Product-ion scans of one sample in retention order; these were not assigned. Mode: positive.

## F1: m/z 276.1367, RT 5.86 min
#1 91.0533 = 18
#2 96.0150 = 18
#3 108.0121 = 17
#4 112.9911 = 25
#5 128.0217 = 27
#6 131.0017 = 100
#7 133.0974 = 38
#8 134.9946 = 32
#9 136.9932 = 23
#10 147.0284 = 32
#11 147.0839 = 18
#12 149.0120 = 48
#13 156.0369 = 23
#14 157.0713 = 17
#15 171.0917 = 19
#16 191.0239 = 32
#17 203.0189 = 23
#18 219.0225 = 19

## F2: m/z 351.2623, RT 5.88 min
#1 105.0696 = 80
#2 107.0847 = 44
#3 119.0852 = 100
#4 129.0694 = 40
#5 131.0857 = 96
#6 133.1021 = 94
#7 135.1165 = 47
#8 143.0908 = 41
#9 147.1156 = 44
#10 159.1169 = 49
#11 161.1320 = 80
#12 163.1500 = 61
#13 171.1178 = 41
#14 173.1318 = 35
#15 189.1618 = 48
#16 217.1911 = 32
#17 241.1928 = 52
#18 259.2050 = 48

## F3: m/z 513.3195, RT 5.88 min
#1 105.0716 = 32
#2 107.0848 = 22
#3 119.0866 = 41
#4 133.1020 = 27
#5 135.1136 = 72
#6 147.1183 = 53
#7 149.1303 = 22
#8 161.1339 = 30
#9 171.1130 = 44
#10 175.1100 = 30
#11 175.1482 = 98
#12 185.1299 = 24
#13 231.1770 = 22
#14 241.1952 = 51
#15 259.2037 = 100
#16 351.2484 = 43
#17 457.2400 = 28
#18 511.2874 = 38

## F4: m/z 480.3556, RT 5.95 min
#1 104.1058 = 100
#2 105.1096 = 10
#3 124.9953 = 6
#4 177.0011 = 7
#5 184.0726 = 59
#6 185.0733 = 6
#7 211.1355 = 6
#8 212.1633 = 6
#9 252.0611 = 7
#10 266.1519 = 7
#11 309.1819 = 6
#12 309.2420 = 9
#13 323.7817 = 7
#14 329.1322 = 6
#15 330.8856 = 7
#16 420.1565 = 6
#17 437.2229 = 8
#18 478.2937 = 6

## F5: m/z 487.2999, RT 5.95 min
#1 115.0029 = 67
#2 123.0440 = 65
#3 127.0318 = 70
#4 127.1081 = 75
#5 136.0302 = 73
#6 145.0511 = 67
#7 184.0979 = 82
#8 199.0917 = 68
#9 233.1528 = 71
#10 253.1460 = 64
#11 263.0894 = 76
#12 267.1171 = 68
#13 291.9156 = 95
#14 326.1639 = 76
#15 350.1752 = 67
#16 364.2154 = 100
#17 395.0990 = 81
#18 396.8692 = 73

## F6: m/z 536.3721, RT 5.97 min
#1 104.1063 = 100
#2 107.9685 = 17
#3 132.1024 = 18
#4 207.1351 = 17
#5 212.2155 = 17
#6 263.1055 = 22
#7 266.0350 = 19
#8 277.1429 = 18
#9 330.9254 = 17
#10 335.1420 = 19
#11 347.2505 = 21
#12 351.2486 = 23
#13 374.2574 = 20
#14 377.1543 = 16
#15 400.8478 = 19
#16 422.2968 = 16
#17 437.3394 = 17
#18 441.2395 = 18

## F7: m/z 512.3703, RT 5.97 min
#1 93.0696 = 24
#2 104.1060 = 100
#3 109.1005 = 27
#4 123.0815 = 24
#5 132.1006 = 44
#6 137.0557 = 27
#7 149.1349 = 25
#8 189.0863 = 24
#9 218.0358 = 23
#10 229.1528 = 23
#11 254.1539 = 27
#12 292.9230 = 22
#13 297.1172 = 22
#14 323.2376 = 27
#15 365.2112 = 22
#16 372.8649 = 24
#17 380.8660 = 24
#18 415.0566 = 24

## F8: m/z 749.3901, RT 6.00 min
#1 120.0774 = 75
#2 184.0790 = 76
#3 193.0835 = 82
#4 249.2286 = 94
#5 253.1175 = 76
#6 305.9083 = 71
#7 317.1765 = 91
#8 347.2209 = 78
#9 419.2840 = 78
#10 445.2240 = 87
#11 447.2967 = 82
#12 481.2662 = 100
#13 533.2476 = 82
#14 563.2920 = 76
#15 568.8129 = 72
#16 593.2675 = 72
#17 675.2002 = 76
#18 745.0886 = 75

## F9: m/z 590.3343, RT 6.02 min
#1 104.1079 = 16
#2 146.9818 = 100
#3 149.1378 = 16
#4 199.1148 = 16
#5 303.2452 = 18
#6 331.2597 = 23
#7 337.1645 = 17
#8 349.2716 = 17
#9 385.2717 = 66
#10 387.2908 = 24
#11 405.3005 = 32
#12 406.2876 = 16
#13 406.3130 = 17
#14 407.2570 = 37
#15 531.2491 = 92
#16 532.2469 = 25
#17 539.2773 = 17
#18 590.3287 = 28

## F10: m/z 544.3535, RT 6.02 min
#1 104.1099 = 6
#2 124.0154 = 6
#3 184.0742 = 100
#4 185.0775 = 13
#5 228.9577 = 6
#6 314.6942 = 9
#7 321.1167 = 6
#8 395.1477 = 6
#9 414.8065 = 6
#10 431.2070 = 6
#11 444.8475 = 6
#12 446.8435 = 8
#13 481.0144 = 6
#14 483.2467 = 8
#15 485.2444 = 8
#16 487.2982 = 6
#17 499.1920 = 6
#18 544.3466 = 13

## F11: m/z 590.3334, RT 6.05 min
#1 104.1058 = 38
#2 146.9809 = 37
#3 183.0981 = 12
#4 184.0723 = 43
#5 185.0719 = 16
#6 229.1264 = 13
#7 251.1969 = 14
#8 265.0662 = 13
#9 278.8992 = 13
#10 365.1439 = 14
#11 385.2686 = 14
#12 386.2772 = 18
#13 405.3030 = 30
#14 407.2568 = 13
#15 519.2385 = 13
#16 531.2483 = 100
#17 532.2546 = 33
#18 533.2490 = 31

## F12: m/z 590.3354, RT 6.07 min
#1 104.1069 = 33
#2 105.1088 = 5
#3 145.1013 = 2
#4 146.9807 = 17
#5 171.1172 = 2
#6 176.9878 = 4
#7 184.0726 = 8
#8 249.1625 = 2
#9 336.1883 = 2
#10 385.2724 = 6
#11 405.2971 = 3
#12 407.2506 = 7
#13 487.2197 = 4
#14 488.2185 = 3
#15 505.2245 = 3
#16 531.2458 = 100
#17 532.2502 = 33
#18 533.2482 = 9

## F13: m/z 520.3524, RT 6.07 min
#1 104.1066 = 30
#2 105.1111 = 12
#3 163.1151 = 11
#4 163.1496 = 12
#5 177.0858 = 11
#6 180.1151 = 11
#7 184.0715 = 100
#8 185.0956 = 13
#9 278.1343 = 12
#10 291.1102 = 12
#11 323.1373 = 14
#12 351.2149 = 11
#13 377.2276 = 11
#14 377.2585 = 11
#15 382.1836 = 11
#16 385.1657 = 11
#17 392.0311 = 11
#18 517.3317 = 11

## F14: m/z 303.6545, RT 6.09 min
#1 91.0530 = 35
#2 105.0690 = 36
#3 117.0694 = 29
#4 121.0168 = 27
#5 129.0697 = 27
#6 136.9290 = 28
#7 169.0899 = 21
#8 169.1080 = 22
#9 181.0252 = 26
#10 184.0710 = 100
#11 192.9563 = 32
#12 212.2382 = 27
#13 215.1389 = 27
#14 228.9765 = 32
#15 236.9787 = 28
#16 240.0287 = 22
#17 246.9932 = 23
#18 265.0067 = 26

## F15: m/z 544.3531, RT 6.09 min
#1 91.0511 = 7
#2 104.1056 = 38
#3 105.1069 = 8
#4 117.0715 = 10
#5 124.9984 = 27
#6 184.0735 = 100
#7 185.0770 = 8
#8 193.1219 = 7
#9 197.0496 = 7
#10 197.0775 = 7
#11 203.0620 = 7
#12 258.1075 = 9
#13 276.1329 = 8
#14 348.2595 = 7
#15 368.2137 = 8
#16 395.4839 = 8
#17 488.2498 = 7
#18 524.7560 = 7

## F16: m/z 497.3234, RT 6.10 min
#1 105.0661 = 9
#2 124.0858 = 10
#3 124.9980 = 18
#4 133.1004 = 12
#5 138.1481 = 10
#6 139.0713 = 10
#7 144.1009 = 8
#8 145.0514 = 11
#9 158.9617 = 8
#10 184.0737 = 100
#11 186.0741 = 9
#12 196.1483 = 9
#13 217.1401 = 9
#14 231.1330 = 9
#15 236.1489 = 16
#16 254.0679 = 9
#17 289.1844 = 9
#18 313.2598 = 9

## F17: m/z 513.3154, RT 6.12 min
#1 104.1081 = 56
#2 132.1083 = 67
#3 149.1326 = 45
#4 158.9648 = 46
#5 168.0772 = 53
#6 187.1483 = 44
#7 235.1292 = 44
#8 255.2021 = 46
#9 261.2237 = 100
#10 263.0216 = 50
#11 378.4116 = 63
#12 397.1509 = 47
#13 440.3412 = 45
#14 453.3217 = 59
#15 458.3369 = 51
#16 507.2802 = 46
#17 511.2188 = 45
#18 511.2728 = 49

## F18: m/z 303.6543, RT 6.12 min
#1 112.9916 = 20
#2 121.1024 = 17
#3 125.0003 = 31
#4 147.0160 = 23
#5 149.0767 = 18
#6 162.9439 = 22
#7 164.9442 = 21
#8 166.0569 = 19
#9 181.0298 = 29
#10 184.0736 = 100
#11 189.1246 = 17
#12 192.9591 = 17
#13 193.0835 = 19
#14 210.9649 = 26
#15 231.9238 = 19
#16 240.1003 = 32
#17 255.0018 = 18
#18 296.1594 = 22

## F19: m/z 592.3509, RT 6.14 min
#1 104.1089 = 23
#2 105.1131 = 15
#3 109.1005 = 17
#4 123.0771 = 15
#5 146.9818 = 74
#6 156.0997 = 14
#7 175.1503 = 15
#8 184.0802 = 16
#9 207.9952 = 14
#10 289.2086 = 15
#11 313.6597 = 18
#12 387.2886 = 32
#13 409.2760 = 66
#14 418.6811 = 17
#15 468.2532 = 15
#16 485.2675 = 15
#17 533.2637 = 100
#18 534.2698 = 33

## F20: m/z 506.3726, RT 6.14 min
#1 104.1058 = 100
#2 105.1123 = 18
#3 124.9978 = 58
#4 167.9869 = 20
#5 179.1043 = 22
#6 184.0729 = 40
#7 203.1020 = 20
#8 253.9731 = 24
#9 265.1075 = 18
#10 269.8661 = 16
#11 274.1263 = 18
#12 290.2892 = 20
#13 292.8855 = 18
#14 389.0502 = 18
#15 433.2247 = 21
#16 447.2756 = 32
#17 448.7963 = 16
#18 470.7932 = 16

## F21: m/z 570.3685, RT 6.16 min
#1 104.1057 = 22
#2 105.1092 = 4
#3 125.0007 = 14
#4 175.1080 = 4
#5 184.0730 = 100
#6 184.1414 = 4
#7 185.0766 = 6
#8 213.1271 = 4
#9 219.0482 = 5
#10 240.0992 = 4
#11 263.1123 = 6
#12 363.2885 = 7
#13 385.2770 = 5
#14 387.2868 = 7
#15 500.2010 = 4
#16 502.2773 = 4
#17 509.2620 = 5
#18 510.2542 = 7

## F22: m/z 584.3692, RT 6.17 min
#1 104.1015 = 5
#2 184.0766 = 9
#3 241.1210 = 8
#4 243.9475 = 6
#5 285.0846 = 5
#6 291.0802 = 5
#7 300.1199 = 5
#8 301.1068 = 6
#9 359.8763 = 6
#10 425.2643 = 9
#11 426.2751 = 7
#12 481.2549 = 23
#13 481.8433 = 7
#14 482.2599 = 5
#15 525.1633 = 6
#16 525.2803 = 100
#17 526.2852 = 40
#18 527.2870 = 11

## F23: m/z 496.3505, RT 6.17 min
#1 104.1077 = 17
#2 109.1007 = 18
#3 144.1037 = 15
#4 158.9650 = 14
#5 184.0741 = 100
#6 185.0688 = 14
#7 194.9382 = 16
#8 235.0959 = 15
#9 277.1002 = 14
#10 277.2096 = 16
#11 278.1481 = 14
#12 281.1266 = 14
#13 314.2667 = 14
#14 334.6581 = 16
#15 335.2663 = 14
#16 346.1134 = 15
#17 357.1331 = 14
#18 359.2876 = 14

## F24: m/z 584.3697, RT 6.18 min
#1 167.0703 = 12
#2 227.9560 = 10
#3 269.1774 = 10
#4 296.1480 = 10
#5 326.1648 = 9
#6 333.1784 = 9
#7 354.1724 = 9
#8 356.1677 = 9
#9 379.2105 = 9
#10 385.1553 = 9
#11 426.2751 = 9
#12 481.2479 = 9
#13 481.2557 = 9
#14 514.3116 = 9
#15 525.2818 = 100
#16 526.2852 = 59
#17 527.2886 = 21
#18 529.3546 = 9

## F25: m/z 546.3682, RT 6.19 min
#1 93.0698 = 11
#2 156.1151 = 9
#3 166.0584 = 10
#4 184.0727 = 100
#5 184.1024 = 18
#6 185.0772 = 25
#7 225.1104 = 10
#8 231.0523 = 9
#9 235.0688 = 10
#10 247.1444 = 9
#11 279.0919 = 10
#12 281.2038 = 10
#13 282.1691 = 10
#14 347.2589 = 10
#15 347.7486 = 10
#16 386.9070 = 9
#17 393.1895 = 9
#18 411.2069 = 9

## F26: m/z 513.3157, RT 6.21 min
#1 102.0610 = 38
#2 104.1067 = 100
#3 163.0128 = 31
#4 184.0753 = 46
#5 185.0474 = 61
#6 236.0033 = 36
#7 239.1721 = 36
#8 240.1015 = 60
#9 248.1433 = 33
#10 263.0771 = 32
#11 313.2687 = 71
#12 323.2169 = 35
#13 385.2137 = 48
#14 412.2809 = 38
#15 437.1974 = 36
#16 476.3074 = 34
#17 478.3392 = 40
#18 479.2713 = 35

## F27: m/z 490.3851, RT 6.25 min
#1 104.1057 = 100
#2 105.1127 = 16
#3 132.1015 = 50
#4 178.1111 = 16
#5 197.0556 = 23
#6 235.0927 = 17
#7 275.1588 = 19
#8 277.1100 = 18
#9 285.1617 = 16
#10 319.1931 = 20
#11 343.2276 = 20
#12 385.9048 = 18
#13 387.2234 = 16
#14 394.3402 = 24
#15 414.0521 = 18
#16 431.3162 = 16
#17 435.2821 = 18
#18 488.3169 = 16

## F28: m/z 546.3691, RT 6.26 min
#1 104.1053 = 82
#2 139.0786 = 13
#3 147.1126 = 14
#4 151.1518 = 13
#5 163.1473 = 14
#6 167.1009 = 18
#7 184.0741 = 100
#8 185.0732 = 25
#9 197.0388 = 13
#10 253.1051 = 14
#11 253.1462 = 13
#12 258.1259 = 13
#13 292.8585 = 13
#14 375.2516 = 15
#15 376.2894 = 14
#16 487.2049 = 14
#17 490.3068 = 15
#18 528.3307 = 20

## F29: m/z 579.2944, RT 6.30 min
#1 127.1152 = 20
#2 131.0904 = 16
#3 147.0152 = 31
#4 165.0196 = 16
#5 230.9921 = 34
#6 232.0001 = 28
#7 249.0019 = 18
#8 251.0190 = 20
#9 253.1404 = 18
#10 273.1592 = 16
#11 323.0453 = 18
#12 341.0484 = 18
#13 343.0513 = 17
#14 353.2655 = 100
#15 354.2684 = 29
#16 355.2669 = 17
#17 379.1660 = 18
#18 404.1909 = 20

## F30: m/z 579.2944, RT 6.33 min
#1 104.1071 = 33
#2 115.0371 = 21
#3 149.0227 = 17
#4 184.0791 = 13
#5 230.9910 = 33
#6 249.0066 = 28
#7 261.1577 = 13
#8 313.2792 = 14
#9 317.2404 = 15
#10 341.0491 = 36
#11 353.2630 = 100
#12 354.2754 = 27
#13 357.1729 = 17
#14 371.2732 = 14
#15 392.1851 = 13
#16 435.9506 = 15
#17 449.3193 = 14
#18 476.2976 = 14

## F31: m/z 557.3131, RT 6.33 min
#1 97.0256 = 21
#2 99.0771 = 22
#3 104.1052 = 35
#4 107.0852 = 22
#5 109.0340 = 22
#6 129.0677 = 20
#7 131.0860 = 25
#8 145.1039 = 26
#9 147.0546 = 20
#10 173.1382 = 20
#11 221.2211 = 20
#12 239.2352 = 80
#13 257.2440 = 58
#14 311.1026 = 21
#15 313.2732 = 100
#16 314.2770 = 41
#17 339.1694 = 21
#18 341.2246 = 22

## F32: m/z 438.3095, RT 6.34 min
#1 98.9828 = 2
#2 109.0984 = 1
#3 112.1152 = 1
#4 142.0245 = 2
#5 155.0102 = 5
#6 198.0511 = 1
#7 266.2837 = 100
#8 267.2874 = 23
#9 268.2872 = 4
#10 284.2935 = 22
#11 285.2985 = 6
#12 286.3006 = 1
#13 364.2596 = 9
#14 365.2639 = 2
#15 420.2859 = 4

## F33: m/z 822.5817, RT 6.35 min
#1 333.1228 = 12
#2 351.0694 = 9
#3 379.2247 = 12
#4 383.1374 = 9
#5 419.2715 = 9
#6 438.2993 = 20
#7 440.1196 = 9
#8 445.2668 = 16
#9 477.2489 = 13
#10 503.4054 = 10
#11 504.3420 = 100
#12 505.2155 = 11
#13 505.3463 = 16
#14 506.3442 = 17
#15 507.3604 = 9
#16 622.4050 = 12
#17 637.4142 = 10
#18 743.2911 = 10

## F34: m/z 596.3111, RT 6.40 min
#1 120.9658 = 41
#2 146.9812 = 46
#3 173.0782 = 17
#4 184.0729 = 21
#5 193.0865 = 24
#6 207.9992 = 100
#7 210.0037 = 18
#8 240.1053 = 17
#9 295.1860 = 16
#10 321.1733 = 16
#11 389.3021 = 80
#12 390.3071 = 41
#13 411.2881 = 23
#14 509.2588 = 22
#15 535.2824 = 32
#16 536.2865 = 22
#17 593.3336 = 18
#18 594.3611 = 24

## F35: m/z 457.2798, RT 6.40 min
#1 123.0397 = 5
#2 123.0817 = 8
#3 145.9982 = 10
#4 156.0403 = 12
#5 157.0412 = 6
#6 173.0625 = 6
#7 176.9891 = 7
#8 196.9468 = 5
#9 237.1019 = 6
#10 247.0251 = 6
#11 249.1096 = 5
#12 251.1618 = 6
#13 292.1133 = 6
#14 294.0826 = 5
#15 295.1860 = 5
#16 379.2991 = 7
#17 417.2360 = 100
#18 455.1518 = 6

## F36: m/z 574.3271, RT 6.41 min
#1 105.0682 = 11
#2 119.0897 = 7
#3 123.0837 = 6
#4 124.9987 = 18
#5 131.0763 = 7
#6 133.1006 = 11
#7 163.1522 = 7
#8 166.0646 = 8
#9 173.0151 = 7
#10 184.0728 = 100
#11 185.0748 = 24
#12 191.1662 = 7
#13 315.2642 = 8
#14 389.3038 = 62
#15 390.3097 = 30
#16 391.3126 = 7
#17 402.2993 = 8
#18 554.3367 = 7

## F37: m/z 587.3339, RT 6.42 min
#1 100.0461 = 59
#2 104.1076 = 60
#3 139.0034 = 56
#4 184.0697 = 100
#5 193.0862 = 62
#6 195.1088 = 57
#7 201.1637 = 68
#8 227.0607 = 57
#9 239.0114 = 53
#10 261.1110 = 57
#11 383.1491 = 53
#12 402.1316 = 73
#13 405.2986 = 53
#14 432.2103 = 66
#15 449.2473 = 52
#16 456.8381 = 54
#17 459.3171 = 80
#18 501.2422 = 54

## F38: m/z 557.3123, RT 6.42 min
#1 95.0828 = 14
#2 96.0895 = 17
#3 103.0806 = 20
#4 111.1199 = 16
#5 123.0351 = 13
#6 134.0505 = 14
#7 136.0835 = 16
#8 137.1302 = 15
#9 187.1672 = 15
#10 239.2376 = 100
#11 252.8990 = 20
#12 253.1871 = 15
#13 275.2643 = 18
#14 309.1608 = 15
#15 313.2736 = 88
#16 331.2813 = 21
#17 387.2916 = 20
#18 494.2094 = 14

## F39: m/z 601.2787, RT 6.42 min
#1 119.0828 = 89
#2 145.0055 = 87
#3 161.0946 = 93
#4 184.0728 = 82
#5 186.0173 = 95
#6 236.1433 = 85
#7 239.1252 = 85
#8 297.1239 = 84
#9 314.2626 = 95
#10 337.1889 = 82
#11 386.9254 = 82
#12 396.1755 = 85
#13 415.2673 = 90
#14 475.2816 = 92
#15 490.2577 = 97
#16 491.1967 = 100
#17 554.2407 = 85
#18 599.2883 = 87

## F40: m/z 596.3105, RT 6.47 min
#1 104.1072 = 12
#2 120.9664 = 17
#3 147.1104 = 6
#4 161.9941 = 8
#5 195.0031 = 8
#6 207.9982 = 40
#7 371.2121 = 10
#8 389.3051 = 34
#9 429.2982 = 11
#10 491.2541 = 25
#11 492.2594 = 15
#12 507.2138 = 11
#13 509.2658 = 100
#14 510.2665 = 45
#15 511.2657 = 7
#16 535.2804 = 22
#17 536.2839 = 18
#18 550.2870 = 8

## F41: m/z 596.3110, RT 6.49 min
#1 104.1046 = 21
#2 105.0726 = 15
#3 119.0940 = 14
#4 120.9655 = 24
#5 179.1074 = 15
#6 207.9982 = 56
#7 371.2216 = 14
#8 389.3074 = 47
#9 390.3061 = 22
#10 429.2824 = 22
#11 430.2938 = 22
#12 491.2499 = 53
#13 492.2522 = 25
#14 506.1951 = 14
#15 509.2618 = 100
#16 510.2645 = 75
#17 535.2772 = 52
#18 536.2852 = 15

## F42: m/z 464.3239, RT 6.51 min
#1 95.0851 = 15
#2 98.9830 = 14
#3 121.0974 = 16
#4 128.0412 = 16
#5 143.0879 = 14
#6 179.9767 = 12
#7 290.1373 = 14
#8 292.2999 = 100
#9 293.2939 = 18
#10 310.3091 = 36
#11 310.3525 = 13
#12 311.2121 = 13
#13 311.3056 = 14
#14 319.1474 = 13
#15 377.1978 = 13
#16 403.1910 = 14
#17 445.2887 = 13
#18 446.2797 = 15

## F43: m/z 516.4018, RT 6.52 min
#1 104.1066 = 82
#2 120.1017 = 93
#3 126.0225 = 78
#4 150.1334 = 90
#5 171.1281 = 91
#6 185.0392 = 88
#7 239.1237 = 87
#8 256.8840 = 82
#9 267.1470 = 100
#10 270.1381 = 90
#11 277.0806 = 88
#12 295.1213 = 84
#13 334.8951 = 82
#14 390.2296 = 81
#15 395.2226 = 82
#16 427.2115 = 98
#17 443.2410 = 85
#18 513.2701 = 79

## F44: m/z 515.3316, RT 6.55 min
#1 123.0462 = 78
#2 123.0816 = 65
#3 132.1014 = 62
#4 140.0684 = 90
#5 149.1326 = 59
#6 185.0416 = 85
#7 193.1084 = 92
#8 197.0807 = 70
#9 221.1146 = 69
#10 221.1531 = 72
#11 237.1078 = 60
#12 251.1331 = 70
#13 259.0763 = 100
#14 275.1884 = 74
#15 276.0688 = 72
#16 339.0921 = 76
#17 373.1572 = 70
#18 457.2852 = 69

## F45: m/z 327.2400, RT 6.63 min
#1 105.0691 = 92
#2 117.0696 = 61
#3 119.0841 = 55
#4 129.0699 = 35
#5 131.0843 = 38
#6 133.0994 = 87
#7 135.0826 = 33
#8 142.0761 = 35
#9 143.0862 = 34
#10 145.1008 = 58
#11 155.0834 = 36
#12 159.1146 = 78
#13 161.1334 = 100
#14 163.1463 = 31
#15 171.1152 = 50
#16 183.1189 = 37
#17 186.1389 = 31
#18 214.1696 = 34

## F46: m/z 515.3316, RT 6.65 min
#1 170.9816 = 68
#2 213.1002 = 90
#3 217.1957 = 77
#4 231.0693 = 73
#5 247.0900 = 93
#6 261.0217 = 68
#7 317.8141 = 73
#8 342.1950 = 85
#9 343.1824 = 68
#10 350.0181 = 69
#11 377.1922 = 100
#12 385.1886 = 75
#13 392.3655 = 69
#14 434.8574 = 72
#15 446.2987 = 76
#16 453.2247 = 72
#17 501.3484 = 79
#18 513.3211 = 76

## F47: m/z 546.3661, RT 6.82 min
#1 104.1065 = 57
#2 104.1282 = 12
#3 105.1135 = 12
#4 146.9827 = 21
#5 179.1182 = 11
#6 184.0769 = 11
#7 280.2568 = 11
#8 283.1562 = 11
#9 306.8602 = 10
#10 333.1531 = 11
#11 342.3625 = 14
#12 417.2258 = 11
#13 418.2183 = 11
#14 461.2592 = 15
#15 486.7142 = 10
#16 487.2782 = 100
#17 488.2798 = 21
#18 490.2638 = 13

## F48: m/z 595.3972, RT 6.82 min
#1 135.0034 = 70
#2 137.0958 = 87
#3 180.0757 = 67
#4 184.0758 = 66
#5 193.0868 = 100
#6 213.1333 = 92
#7 249.1823 = 74
#8 271.3237 = 68
#9 341.2219 = 71
#10 351.1751 = 70
#11 363.2183 = 83
#12 365.0602 = 66
#13 365.2085 = 66
#14 377.2985 = 74
#15 392.8565 = 79
#16 446.8309 = 84
#17 509.2692 = 72
#18 556.6910 = 75

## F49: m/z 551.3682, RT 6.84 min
#1 136.0465 = 37
#2 153.0145 = 35
#3 165.0900 = 38
#4 184.0717 = 100
#5 199.0946 = 33
#6 203.0993 = 33
#7 263.2316 = 38
#8 270.3167 = 41
#9 363.2857 = 39
#10 371.2030 = 45
#11 373.2688 = 33
#12 381.2936 = 53
#13 396.3106 = 44
#14 443.1774 = 40
#15 461.3201 = 35
#16 516.2756 = 39
#17 526.8106 = 53
#18 549.3782 = 48

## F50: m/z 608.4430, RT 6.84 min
#1 98.9900 = 7
#2 104.1198 = 8
#3 107.9644 = 8
#4 184.0736 = 100
#5 192.9398 = 7
#6 237.1691 = 8
#7 285.1784 = 7
#8 328.2051 = 8
#9 333.2467 = 8
#10 335.1881 = 8
#11 380.2257 = 9
#12 482.3629 = 8
#13 493.8127 = 8
#14 565.2826 = 7
#15 605.3795 = 9
#16 605.4189 = 16
#17 605.7812 = 8
#18 606.4124 = 10

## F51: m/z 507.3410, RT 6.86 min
#1 107.9707 = 100
#2 127.0342 = 75
#3 165.0901 = 69
#4 194.0917 = 79
#5 224.1258 = 91
#6 226.0037 = 69
#7 247.2035 = 69
#8 283.1524 = 74
#9 308.8955 = 76
#10 339.1914 = 75
#11 357.2422 = 84
#12 367.3103 = 88
#13 377.2206 = 71
#14 390.4691 = 85
#15 392.3235 = 82
#16 425.1445 = 75
#17 431.2352 = 71
#18 447.3267 = 85

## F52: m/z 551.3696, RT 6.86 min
#1 99.0435 = 40
#2 107.9679 = 37
#3 173.1411 = 43
#4 184.0766 = 100
#5 190.1142 = 43
#6 262.9219 = 36
#7 270.3071 = 38
#8 294.6802 = 37
#9 307.1561 = 36
#10 320.1362 = 36
#11 387.8544 = 37
#12 401.3426 = 37
#13 403.3305 = 38
#14 421.2919 = 37
#15 424.8163 = 39
#16 433.3248 = 43
#17 549.3357 = 46
#18 549.4031 = 36

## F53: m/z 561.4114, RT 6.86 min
#1 107.9624 = 59
#2 121.1026 = 56
#3 123.0795 = 55
#4 143.0877 = 59
#5 184.0793 = 86
#6 196.0047 = 76
#7 205.1181 = 68
#8 220.9365 = 57
#9 273.1457 = 60
#10 279.1214 = 62
#11 297.2549 = 56
#12 333.2070 = 57
#13 365.3036 = 100
#14 389.3040 = 58
#15 461.3419 = 60
#16 494.2678 = 59
#17 501.3590 = 62
#18 559.4451 = 59

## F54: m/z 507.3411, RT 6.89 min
#1 167.0009 = 71
#2 205.1583 = 74
#3 212.0828 = 100
#4 225.0716 = 70
#5 237.0839 = 88
#6 250.1539 = 100
#7 280.9202 = 83
#8 309.1303 = 63
#9 341.0601 = 79
#10 349.2384 = 66
#11 351.1377 = 66
#12 356.1827 = 83
#13 371.1771 = 72
#14 394.3054 = 71
#15 402.3086 = 63
#16 405.2438 = 68
#17 471.8228 = 63
#18 505.2841 = 79

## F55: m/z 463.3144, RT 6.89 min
#1 117.0699 = 8
#2 136.0236 = 7
#3 140.0617 = 8
#4 151.0762 = 8
#5 155.0089 = 7
#6 198.0602 = 7
#7 269.1383 = 8
#8 286.1613 = 7
#9 294.3162 = 100
#10 312.3248 = 13
#11 313.3325 = 7
#12 339.1809 = 7
#13 372.2284 = 9
#14 373.2735 = 10
#15 383.1932 = 7
#16 392.2901 = 14
#17 403.2791 = 7
#18 407.2253 = 7

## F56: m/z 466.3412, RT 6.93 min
#1 98.9822 = 3
#2 111.1158 = 1
#3 142.0266 = 4
#4 155.0097 = 6
#5 171.1174 = 1
#6 198.0506 = 2
#7 268.3025 = 2
#8 294.3153 = 100
#9 295.3196 = 25
#10 296.3225 = 4
#11 312.3247 = 17
#12 313.3279 = 6
#13 314.3356 = 1
#14 392.2926 = 7
#15 393.2958 = 2
#16 406.3214 = 1
#17 448.3132 = 2
#18 464.3012 = 1

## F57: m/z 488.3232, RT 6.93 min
#1 120.9653 = 16
#2 121.0959 = 7
#3 145.9970 = 7
#4 176.9931 = 73
#5 194.9992 = 17
#6 207.1352 = 7
#7 347.3101 = 7
#8 357.1028 = 7
#9 365.3010 = 10
#10 427.2591 = 26
#11 428.2714 = 8
#12 428.2776 = 10
#13 445.2667 = 100
#14 445.3362 = 13
#15 446.2704 = 31
#16 447.2703 = 8
#17 471.3075 = 15
#18 471.8304 = 7

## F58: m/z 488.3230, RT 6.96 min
#1 120.9625 = 3
#2 123.1191 = 3
#3 145.9961 = 10
#4 146.9967 = 3
#5 157.0261 = 3
#6 176.9910 = 42
#7 195.0029 = 9
#8 346.9465 = 4
#9 364.9641 = 4
#10 365.2986 = 3
#11 396.2669 = 3
#12 408.8645 = 3
#13 423.2299 = 3
#14 427.2508 = 4
#15 427.2887 = 4
#16 445.2681 = 100
#17 446.2712 = 24
#18 447.2845 = 7

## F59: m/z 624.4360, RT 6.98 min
#1 184.0730 = 100
#2 185.0853 = 15
#3 221.1498 = 14
#4 233.0614 = 15
#5 238.0852 = 15
#6 250.1183 = 18
#7 264.9420 = 15
#8 319.8542 = 14
#9 322.1698 = 18
#10 325.2375 = 15
#11 327.1851 = 19
#12 350.8903 = 15
#13 354.2235 = 14
#14 404.2933 = 15
#15 410.1971 = 14
#16 418.8192 = 17
#17 426.9509 = 14
#18 569.3170 = 14

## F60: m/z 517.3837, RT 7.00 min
#1 123.0793 = 57
#2 137.0954 = 76
#3 141.0192 = 60
#4 146.1052 = 64
#5 151.1492 = 61
#6 161.0921 = 80
#7 169.0875 = 86
#8 171.1043 = 59
#9 209.0844 = 60
#10 291.0832 = 100
#11 295.1241 = 64
#12 321.1336 = 60
#13 347.1912 = 59
#14 351.2151 = 57
#15 363.1527 = 59
#16 431.2511 = 60
#17 431.3131 = 66
#18 515.3306 = 58

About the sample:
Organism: Acropora yongei
MS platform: maXis
This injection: extract: 70% methanol; method: C18 UPLC, positive ESI, maXis Q-TOF; material: coral tissue extract
Title: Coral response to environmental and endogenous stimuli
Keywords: coral, bleaching, growth, ontogeny
